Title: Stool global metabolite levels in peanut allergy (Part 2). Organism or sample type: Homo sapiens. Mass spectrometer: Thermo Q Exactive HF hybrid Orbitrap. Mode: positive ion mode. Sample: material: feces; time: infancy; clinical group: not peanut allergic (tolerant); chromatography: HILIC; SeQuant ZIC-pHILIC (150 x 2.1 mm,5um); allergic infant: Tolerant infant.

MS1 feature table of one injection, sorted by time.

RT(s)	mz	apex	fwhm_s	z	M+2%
618	246.1824	2.0e5	13	-	-
618	305.0858	2.0e5	16	1	-
618	104.0906	1.9e5	15	-	-
618	231.0981	1.9e5	28	-	-
618	74.0972	1.8e5	86	-	-
618	84.0814	1.1e5	15	-	-
618	226.0680	1.0e5	12	-	-
618	201.0879	9.7e4	15	-	-
618	256.0827	9.5e4	24	-	-
618	232.0826	9.3e4	12	-	-
619	291.0986	2.9e5	15	-	-
619	130.1596	2.4e5	29	-	-
619	148.0609	2.2e5	14	-	-
619	216.0873	2.1e5	14	-	-
619	369.1486	1.9e5	11	1	-
619	100.0764	1.9e5	30	-	-
619	190.1080	1.8e5	52	-	-
619	145.0977	1.8e5	18	-	-
619	362.1328	1.6e5	18	-	-
619	438.2367	1.5e5	56	-	-
619	233.1142	1.5e5	26	-	-
619	130.0505	1.4e5	15	-	-
619	438.2418	1.3e5	48	-	-
619	315.1570	1.2e5	10	-	-
619	180.0871	1.1e5	23	-	-
619	258.0986	1.0e5	19	-	-
619	203.0878	9.5e4	12	-	-
619	203.1928	9.3e4	12	-	-
621	291.0964	3.2e5	13	-	-
621	234.0964	1.3e5	14	-	-
621	236.1132	1.2e5	20	-	-
621	315.1532	9.6e4	16	-	-
621	258.0961	9.4e4	16	-	-
623	214.0915	2.5e5	66	-	-
623	230.1146	2.2e5	16	-	-
623	369.1526	1.6e5	16	1	-
623	174.0589	1.6e5	18	-	-
623	381.0733	1.3e5	19	-	-
623	234.1328	1.0e5	19	-	-
624	789.2186	1.2e5	25	-	-
624	150.0587	1.2e5	23	-	-
624	292.1008	1.1e5	23	-	-
624	769.2369	9.0e4	19	-	-
626	326.1457	5.7e5	35	1	-
626	318.1284	4.5e5	18	1	-
626	365.1805	4.4e5	16	1	-
626	324.6383	4.0e5	17	-	-
626	324.6410	3.6e5	16	-	-
626	189.1239	2.5e5	17	-	-
626	383.9897	2.5e5	9	-	-
626	147.0657	2.2e5	18	-	-
626	235.0740	2.1e5	18	1	-
626	381.0773	1.8e5	15	-	-
626	166.0867	1.4e5	24	-	-
626	292.1035	1.2e5	20	-	-
626	177.0551	1.1e5	19	-	-
626	177.0875	1.1e5	10	-	-
626	193.0823	1.0e5	18	-	-
626	243.1445	9.7e4	19	-	-
626	219.1089	8.9e4	11	-	-
628	365.1835	4.6e5	15	1	-
628	326.1431	3.9e5	40	1	-
628	318.1308	3.7e5	18	1	-
628	231.0969	1.8e5	21	-	-
628	114.0555	1.2e5	25	-	-
628	85.0291	8.9e4	8	-	-
629	428.1106	3.8e5	20	1	-
629	286.1409	2.7e5	42	1	-
629	287.1224	2.1e5	13	-	-
629	235.0755	1.9e5	21	1	-
629	283.1412	1.8e5	15	-	-
629	122.0604	1.4e5	20	-	-
629	311.1150	1.4e5	15	-	-
629	324.1077	1.2e5	21	-	-
629	138.0555	1.2e5	11	-	-
631	165.0762	6.3e5	24	-	-
631	160.0430	5.4e5	21	-	-
631	160.0973	5.2e5	24	-	-
631	368.0976	3.0e5	16	-	-
631	428.1144	2.8e5	23	1	-
631	366.0656	2.6e5	17	-	-
631	283.1392	2.4e5	15	-	-
631	163.1333	1.8e5	18	-	-
631	332.0968	1.6e5	15	-	-
631	325.1396	1.4e5	20	2	-
631	358.1329	1.3e5	13	-	-
631	332.0934	1.3e5	15	-	-
631	354.2869	1.1e5	33	-	-
631	177.0957	1.1e5	16	-	-
631	224.0517	1.1e5	25	-	-
631	266.0701	1.0e5	4	-	-
631	189.0696	1.0e5	20	-	-
631	224.1728	9.1e4	25	-	-
631	130.0868	8.9e4	26	-	-
632	171.1133	4.4e5	71	-	-
632	319.0937	3.5e5	15	1	-
632	366.0625	3.4e5	13	-	-
632	407.1057	2.4e5	24	-	-
632	342.1642	2.3e5	18	1	-
632	342.1676	2.1e5	16	1	-
